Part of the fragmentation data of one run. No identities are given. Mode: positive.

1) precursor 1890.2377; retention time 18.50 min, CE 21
168.774   81, 179.071   77, 229.303   81, 238.221   80, 246.465   76, 332.094   89, 410.843   93, 444.807   98, 504.629   80, 543.289   98, 575.244   91, 844.106   82, 1124.342   87, 1376.779   93, 1890.222   100

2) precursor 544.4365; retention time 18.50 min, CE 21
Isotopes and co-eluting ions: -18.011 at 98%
102.959   44, 150.050   42, 158.964   51, 159.966   44, 164.073   53, 180.933   41, 227.083   100, 376.317   58, 510.557   47

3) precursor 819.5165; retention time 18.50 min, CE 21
100.098   38, 142.141   35, 156.175   100, 266.062   41, 405.037   35, 435.755   38, 605.363   39

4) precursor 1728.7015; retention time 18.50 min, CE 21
179.077   88, 185.898   80, 198.961   78, 206.498   77, 252.806   73, 257.454   65, 287.882   84, 554.602   96, 1140.793   100, 1414.067   87, 1450.672   89, 1592.331   84

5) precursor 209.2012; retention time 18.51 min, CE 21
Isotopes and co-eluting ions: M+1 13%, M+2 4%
149.023   4, 209.201   100

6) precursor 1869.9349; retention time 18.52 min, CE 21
163.482   73, 183.362   85, 208.108   85, 272.770   76, 521.380   79, 1332.010   100, 1469.303   95

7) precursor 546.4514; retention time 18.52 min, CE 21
101.894   39, 113.115   40, 156.139   100, 181.863   38, 318.727   42, 319.723   40, 517.387   39

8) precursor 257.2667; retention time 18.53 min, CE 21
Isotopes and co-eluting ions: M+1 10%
50.026   1, 76.059   1, 126.117   1, 173.997   1, 195.013   3, 196.005   1, 204.977   1, 257.267   100

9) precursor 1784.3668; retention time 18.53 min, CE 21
180.157   76, 239.268   85, 242.473   90, 260.424   84, 365.742   86, 366.019   97, 376.489   84, 455.836   100, 516.047   85, 557.876   89, 1519.195   96, 1692.663   97, 1767.209   100

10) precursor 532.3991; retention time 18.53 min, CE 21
60.130   21, 74.945   21, 84.357   18, 99.560   23, 116.285   20, 120.214   20, 142.123   100, 196.561   20, 206.992   19, 244.377   18

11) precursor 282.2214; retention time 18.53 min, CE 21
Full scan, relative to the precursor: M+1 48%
55.856   3, 72.753   4, 77.164   4, 83.550   5, 93.744   4, 100.589   4, 138.589   4, 140.134   4, 155.644   5, 155.760   4, 171.732   4, 174.317   3, 282.222   100

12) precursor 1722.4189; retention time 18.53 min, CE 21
166.199   80, 440.665   83, 520.946   97, 561.379   100, 831.408   76, 861.506   84, 903.520   95, 1015.339   83, 1146.499   85, 1220.079   98, 1484.332   93

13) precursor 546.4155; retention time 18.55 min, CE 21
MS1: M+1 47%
85.025   36, 136.874   38, 156.138   100, 335.869   37

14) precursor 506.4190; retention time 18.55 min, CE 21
75.928   63, 116.107   100, 126.971   68, 138.070   64, 200.062   62, 285.835   57, 403.882   73

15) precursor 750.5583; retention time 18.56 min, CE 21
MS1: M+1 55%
88.112   100, 750.558   62

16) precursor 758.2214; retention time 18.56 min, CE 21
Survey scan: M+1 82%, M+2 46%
113.840   50, 123.916   52, 149.045   89, 184.074   96, 207.180   50, 221.085   69, 281.051   51, 299.062   100, 301.062   78, 308.713   61, 343.013   73, 355.070   60, 417.037   74, 536.598   69, 711.540   55

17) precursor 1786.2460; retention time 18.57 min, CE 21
165.559   77, 223.246   68, 291.368   80, 336.939   66, 388.205   76, 392.360   67, 451.492   63, 518.221   69, 531.210   64, 578.325   66, 622.813   64, 802.170   80, 843.717   68, 866.904   69, 1506.354   86, 1774.525   100

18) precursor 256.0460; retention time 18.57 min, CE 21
125.107   10, 194.009   48, 256.046   100

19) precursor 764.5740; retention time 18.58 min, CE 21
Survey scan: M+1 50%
102.128   100, 764.573   36

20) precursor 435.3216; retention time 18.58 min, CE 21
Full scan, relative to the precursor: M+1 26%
185.131   32, 282.703   34, 319.179   31, 435.325   100

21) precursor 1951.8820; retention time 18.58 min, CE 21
252.979   83, 314.412   81, 384.447   94, 535.096   97, 1111.941   100, 1160.114   91

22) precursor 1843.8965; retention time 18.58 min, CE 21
166.979   74, 220.591   79, 261.339   80, 279.177   75, 291.743   75, 291.898   72, 322.335   74, 358.997   64, 683.103   77, 688.279   75, 1337.312   74, 1486.822   100

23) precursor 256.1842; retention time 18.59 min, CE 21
125.107   1, 194.009   4, 256.184   100

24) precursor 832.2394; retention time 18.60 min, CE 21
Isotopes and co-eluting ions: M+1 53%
129.046   6, 221.084   14, 239.095   13, 245.725   7, 281.051   10, 299.062   24, 317.895   6, 341.018   8, 355.070   54, 359.028   10, 415.037   12, 436.442   7, 557.780   7, 559.606   6, 705.396   6, 777.480   7, 832.240   100

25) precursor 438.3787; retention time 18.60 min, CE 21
89.060   38, 239.148   100, 252.907   35, 308.005   31, 320.099   31, 438.379   48

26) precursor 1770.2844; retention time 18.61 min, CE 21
203.880   78, 204.302   79, 209.540   75, 226.471   85, 244.029   100, 250.033   91, 292.224   84, 361.430   95, 468.098   84, 804.914   83

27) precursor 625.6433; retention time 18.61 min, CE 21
75.064   13, 88.112   100, 106.132   15, 136.023   15, 150.147   14, 154.832   16, 175.209   14, 192.215   15, 221.084   18, 239.093   18, 259.904   15, 278.928   13, 342.129   16, 513.255   38, 538.538   16, 553.396   15, 569.319   24, 625.638   43

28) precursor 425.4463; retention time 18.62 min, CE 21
51.963   88, 96.118   79, 116.924   83, 333.037   91, 366.001   100

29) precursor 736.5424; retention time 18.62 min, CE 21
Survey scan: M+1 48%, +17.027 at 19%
164.802   3, 176.081   3, 202.154   3, 495.263   5, 551.327   8, 560.647   3, 575.091   3, 607.393   17, 642.169   3, 663.451   13, 736.542   100

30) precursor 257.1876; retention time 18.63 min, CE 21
195.013   3, 196.006   1, 220.008   1, 257.188   100

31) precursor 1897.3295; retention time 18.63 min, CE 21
163.437   90, 207.247   94, 237.180   90, 379.652   93, 530.146   100, 1231.859   100

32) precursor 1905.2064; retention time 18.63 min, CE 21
151.284   78, 279.065   78, 324.514   77, 402.764   100, 580.244   86, 604.600   96, 627.937   99, 1003.434   94

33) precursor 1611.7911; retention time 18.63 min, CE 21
164.105   79, 255.778   100, 349.029   81, 384.134   86, 399.271   87

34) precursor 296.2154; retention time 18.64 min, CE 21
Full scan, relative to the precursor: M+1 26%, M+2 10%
125.107   23, 207.186   47, 296.215   100

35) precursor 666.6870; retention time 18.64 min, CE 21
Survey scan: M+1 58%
102.128   100, 225.259   5, 510.161   6, 565.565   10, 666.688   23

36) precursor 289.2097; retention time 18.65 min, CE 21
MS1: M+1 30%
88.112   100, 140.937   11, 171.120   13, 207.981   13

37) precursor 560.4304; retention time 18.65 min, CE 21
135.983   56, 158.964   62, 165.865   67, 170.154   100, 200.857   57, 557.567   69

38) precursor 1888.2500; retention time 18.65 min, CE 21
255.909   70, 273.225   72, 286.239   77, 529.539   100, 760.655   78, 817.691   79, 1134.961   77, 1185.564   87, 1861.293   91

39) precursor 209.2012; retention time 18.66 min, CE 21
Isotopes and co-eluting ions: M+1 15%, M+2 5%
149.023   4, 167.034   1, 209.201   100

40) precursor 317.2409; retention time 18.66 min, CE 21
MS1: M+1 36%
51.976   11, 61.000   9, 89.032   8, 102.128   100, 144.887   9, 145.010   10, 210.156   10, 247.844   10

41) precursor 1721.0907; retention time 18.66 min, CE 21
182.413   100, 204.362   92, 303.275   100

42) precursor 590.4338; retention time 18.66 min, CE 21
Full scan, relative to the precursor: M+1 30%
100.068   15, 102.128   100, 132.885   14, 163.036   16, 590.435   26

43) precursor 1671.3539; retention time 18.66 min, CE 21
199.723   81, 232.173   100, 357.244   67, 610.896   82, 746.244   91, 1249.283   80, 1441.311   78

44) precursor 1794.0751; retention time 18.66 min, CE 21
240.621   100, 290.394   78, 321.762   96, 326.260   100, 349.773   96, 363.408   87, 385.825   86, 414.679   82, 420.747   74, 436.496   90, 474.361   79, 850.133   100, 1021.286   92

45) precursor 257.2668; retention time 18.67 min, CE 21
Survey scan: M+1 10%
97.935   1, 195.012   3, 196.005   2, 225.026   1, 257.267   100

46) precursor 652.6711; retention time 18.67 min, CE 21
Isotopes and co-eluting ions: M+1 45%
76.671   7, 88.112   100, 202.431   7, 236.360   6, 255.367   7, 506.899   7, 652.670   43

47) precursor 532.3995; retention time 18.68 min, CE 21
80.906   23, 89.923   24, 129.123   27, 138.015   23, 142.123   100, 210.049   22, 488.028   23

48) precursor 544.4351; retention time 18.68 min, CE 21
68.040   51, 154.999   50, 158.964   56, 175.001   55, 227.084   100, 245.888   48, 327.221   54, 446.790   54, 533.058   60

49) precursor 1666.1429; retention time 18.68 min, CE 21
169.426   83, 178.860   81, 240.358   79, 296.129   81, 331.960   77, 899.779   100, 995.302   86

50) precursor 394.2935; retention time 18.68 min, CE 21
64.977   51, 110.090   41, 136.917   51, 150.026   79, 167.182   44, 169.040   56, 184.890   40, 192.138   43, 205.789   47, 209.117   100

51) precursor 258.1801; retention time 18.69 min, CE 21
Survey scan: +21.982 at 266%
64.002   3, 77.102   4, 105.855   4, 196.005   11, 231.125   3, 258.179   100

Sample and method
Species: Homo sapiens; human cytomegalovirus
Instrument: Thermo Orbitrap Exploris 240
Material: cultured primary fibroblast cells
Method: positive mode, reversed phase C18
Time: 72 hours post infection
Strain: primary human foreskin fibroblasts (HFF)
Dose: 100 ug/mL
Treatment: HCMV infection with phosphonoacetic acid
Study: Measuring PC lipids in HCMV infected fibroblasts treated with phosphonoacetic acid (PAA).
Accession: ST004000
